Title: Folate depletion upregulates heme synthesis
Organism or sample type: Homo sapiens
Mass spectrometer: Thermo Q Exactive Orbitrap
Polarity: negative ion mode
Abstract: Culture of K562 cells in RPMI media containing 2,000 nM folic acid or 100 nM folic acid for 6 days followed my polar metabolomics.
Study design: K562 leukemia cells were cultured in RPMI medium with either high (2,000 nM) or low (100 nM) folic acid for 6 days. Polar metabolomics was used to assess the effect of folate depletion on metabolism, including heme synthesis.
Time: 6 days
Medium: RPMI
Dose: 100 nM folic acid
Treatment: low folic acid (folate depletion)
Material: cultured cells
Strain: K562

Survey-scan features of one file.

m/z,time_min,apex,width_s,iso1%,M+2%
229.035,2.22,2.4e6,8,12,-
316.067,2.22,1.1e6,9,16,-
228.015,2.23,4.8e7,7,8,1
287.040,2.23,6.9e6,8,13,1
398.073,2.23,1.7e6,8,19,-
186.041,2.25,3.9e7,11,8,1
212.020,2.25,8.3e6,11,8,-
199.025,2.25,3.8e6,11,10,-
226.035,2.25,3.8e6,6,8,-
333.046,2.25,3.6e6,6,13,4
258.061,2.25,3.2e6,9,15,2
356.062,2.25,3.0e6,8,17,3
526.164,2.25,2.4e6,5,28,-
168.030,2.25,2.3e6,17,9,-
115.076,2.25,1.5e6,11,-,-
207.012,2.25,1.4e6,9,-,-
145.014,2.25,1.2e6,11,-,-
289.119,2.25,1.1e6,5,12,-
192.049,2.25,1.0e6,9,-,-
99.009,2.29,2.2e6,13,-,-
198.041,2.29,1.9e6,21,10,-
171.030,2.29,9.9e5,24,-,-
274.056,2.29,9.6e5,15,-,-
303.035,2.32,2.6e7,13,12,2
201.040,2.36,2.2e8,15,9,1
241.035,2.36,1.4e7,12,10,2
240.051,2.36,1.1e7,22,11,2
293.051,2.36,3.9e6,17,-,-
182.046,2.36,3.5e6,19,9,-
298.057,2.36,2.1e6,17,-,-
187.025,2.39,4.8e6,15,8,2
193.025,2.39,1.8e6,13,10,-
212.056,2.39,1.6e6,21,12,-
201.048,2.39,9.9e5,11,-,-
281.078,2.43,1.2e6,17,11,-
139.051,2.47,1.8e6,11,5,-
312.036,2.47,1.5e6,15,14,3
327.036,2.50,4.8e6,13,14,2
269.030,2.50,1.7e6,9,11,-
153.030,2.50,1.0e6,15,-,-
129.019,2.54,1.4e6,9,-,-
101.024,2.57,1.9e7,9,-,-
213.004,2.57,1.0e6,13,-,-
275.040,2.61,2.8e7,14,10,2
185.009,2.61,1.2e7,15,8,1
329.051,2.61,1.4e6,12,9,5
159.030,2.61,1.3e6,15,-,-
170.046,2.61,1.1e6,9,-,-
297.025,2.61,8.6e5,12,12,-
125.035,2.65,1.8e7,11,6,1
161.045,2.65,1.6e6,15,7,-
156.030,2.65,1.2e6,17,-,-
145.014,2.65,1.1e6,17,-,-
245.030,2.68,2.6e8,14,10,2
101.024,2.68,3.2e7,9,4,1
192.066,2.68,9.1e6,21,12,-
205.035,2.68,4.6e6,30,-,-
256.046,2.68,1.4e6,24,10,-
261.025,2.68,1.4e6,31,10,-
245.017,2.72,1.7e6,14,9,-
326.052,2.72,1.4e6,15,-,-
245.020,2.72,9.4e5,15,-,-
214.035,2.75,5.5e6,17,10,-
170.046,2.75,2.3e6,13,10,-
245.040,2.75,1.5e6,14,-,-
229.035,2.79,9.0e6,14,9,2
254.067,2.79,2.6e6,17,13,-
244.046,2.79,2.0e6,19,-,-
257.066,2.82,7.0e6,13,11,2
255.051,2.82,3.8e6,15,11,1
243.051,2.82,2.0e6,13,10,-
225.040,2.82,2.0e6,14,10,-
272.041,2.82,8.7e5,31,13,-
105.019,2.86,1.4e7,11,4,-
213.040,2.86,2.2e6,13,8,-
157.061,2.86,8.9e5,13,-,-
181.014,2.86,8.0e5,13,-,-
114.019,2.89,4.4e6,17,4,-
98.996,2.89,1.6e6,17,-,-
224.020,2.89,8.0e5,11,10,-
274.028,2.91,1.9e6,20,-,-
190.035,2.93,3.5e6,15,8,-
96.009,2.93,2.9e6,15,-,-
142.051,2.93,2.4e6,6,-,-
128.035,2.93,1.5e6,15,-,-
273.025,2.97,1.7e7,20,-,-
172.025,2.97,1.3e7,15,6,-
157.007,2.97,4.6e6,9,-,-
123.056,2.97,9.2e5,13,-,-
157.014,3.00,8.6e8,13,7,1
129.019,3.00,2.9e6,13,-,-
98.949,3.00,2.2e6,11,-,-
386.073,3.00,1.2e6,15,-,-
167.046,3.00,1.1e6,19,-,-
100.946,3.00,9.5e5,11,-,-
186.041,3.04,6.7e6,28,8,-
142.051,3.04,5.9e6,11,8,-
291.035,3.04,5.3e6,19,14,3
262.056,3.04,1.6e6,12,9,-
157.068,3.04,1.3e6,11,-,-
